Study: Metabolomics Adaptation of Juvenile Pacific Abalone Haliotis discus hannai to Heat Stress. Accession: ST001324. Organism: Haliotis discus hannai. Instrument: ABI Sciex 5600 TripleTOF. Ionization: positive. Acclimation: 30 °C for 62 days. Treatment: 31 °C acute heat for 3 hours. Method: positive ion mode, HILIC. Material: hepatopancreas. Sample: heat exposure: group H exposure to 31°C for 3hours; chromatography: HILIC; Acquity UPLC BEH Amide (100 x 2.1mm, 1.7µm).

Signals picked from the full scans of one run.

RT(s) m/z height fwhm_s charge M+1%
154 377.229 2.9e3 6 - -
154 550.251 2.8e3 5 1 52
154 329.109 2.6e3 5 - -
155 343.294 2.3e4 3 1 22
155 528.268 1.2e4 3 1 41
155 473.295 1.1e4 3 - -
155 240.231 7.4e3 3 - -
155 267.057 4.8e3 5 - -
155 133.048 4.2e3 3 - -
155 413.022 3.5e3 4 - -
155 226.037 3.4e3 10 - -
155 448.177 3.3e3 4 - -
155 351.212 3.0e3 6 - -
155 441.210 2.7e3 3 - -
155 472.275 2.6e3 5 - -
155 293.209 2.6e3 5 - -
155 211.106 2.2e4 6 1 12
155 313.135 2.0e4 6 1 13
155 209.163 1.9e4 3 - -
155 229.117 1.9e4 7 1 16
155 247.127 1.4e4 8 1 16
155 567.258 9.3e3 4 1 52
155 480.305 8.9e3 4 1 32
155 575.227 7.2e3 3 1 36
155 347.189 4.4e3 4 - -
155 397.168 4.3e3 3 - -
155 704.270 3.5e3 7 - -
155 641.268 3.2e3 6 - -
155 426.195 3.0e3 6 - -
155 1017.718 2.9e3 3 1 74
155 173.079 2.7e3 29 - -
156 583.251 1.6e4 4 1 37
156 234.107 1.3e4 3 - -
156 255.132 1.2e4 17 - -
156 482.320 1.0e4 3 1 31
156 419.152 5.9e3 4 - -
156 256.088 5.7e3 4 - -
156 462.320 5.0e3 4 1 44
156 349.196 3.8e3 6 - -
156 605.233 3.8e3 3 1 50
156 369.175 3.6e3 5 - -
156 388.216 3.1e3 5 - -
156 721.277 2.6e3 13 - -
156 261.132 2.5e3 4 - -
157 273.143 2.2e4 18 1 16
157 336.168 1.3e4 2 - -
157 290.268 9.7e3 3 - -
157 291.154 7.1e3 12 - -
157 170.152 5.8e3 14 - -
157 410.323 4.7e3 4 - -
157 798.559 3.2e3 4 1 61
157 329.004 2.9e3 11 - -
157 314.242 2.7e3 18 - -
157 438.376 2.5e3 3 - -
157 759.256 2.5e4 7 1 46
157 237.159 1.9e4 4 - -
157 262.179 1.8e4 3 - -
157 761.272 1.8e4 7 1 51
157 757.239 7.9e3 7 - -
157 460.305 6.2e3 3 1 36
157 168.064 5.7e3 4 - -
157 118.085 5.6e3 31 - -
157 259.183 4.1e3 10 - -
157 218.100 4.0e3 5 - -
157 770.530 2.6e3 6 1 59
157 244.164 2.5e3 9 - -
158 186.075 2.1e4 3 - -
158 384.309 1.3e4 5 1 27
158 144.064 7.1e3 4 - -
158 522.378 7.0e3 5 - -
158 126.053 6.4e3 3 - -
159 79.053 3.7e3 3 - -
159 441.343 3.2e3 11 - -
159 622.404 3.0e3 5 - -
159 77.038 2.9e3 3 - -
159 382.292 1.6e4 4 1 26
159 120.018 4.1e3 5 - -
159 125.089 3.6e3 19 - -
159 737.270 3.1e3 6 - -
159 206.087 2.8e3 20 - -
159 667.268 2.7e3 4 - -
160 392.277 2.6e4 3 - -
160 295.064 2.1e4 3 - -
160 175.000 1.3e4 3 - -
160 520.361 1.2e4 3 1 32
160 313.258 1.1e4 3 - -
160 136.630 6.4e3 5 - -
160 250.103 4.4e3 3 - -
160 107.084 4.2e3 17 - -
160 251.184 4.0e3 16 - -
160 293.059 3.3e3 5 - -
161 172.113 6.8e3 5 - -
161 94.038 5.0e3 4 - -
161 410.199 4.6e3 3 - -
161 579.311 3.4e3 4 - -
161 457.334 3.3e3 20 - -
161 339.163 3.1e3 3 - -
161 498.374 1.6e4 3 - -
161 488.190 9.8e3 3 - -
161 208.118 7.2e3 2 - -
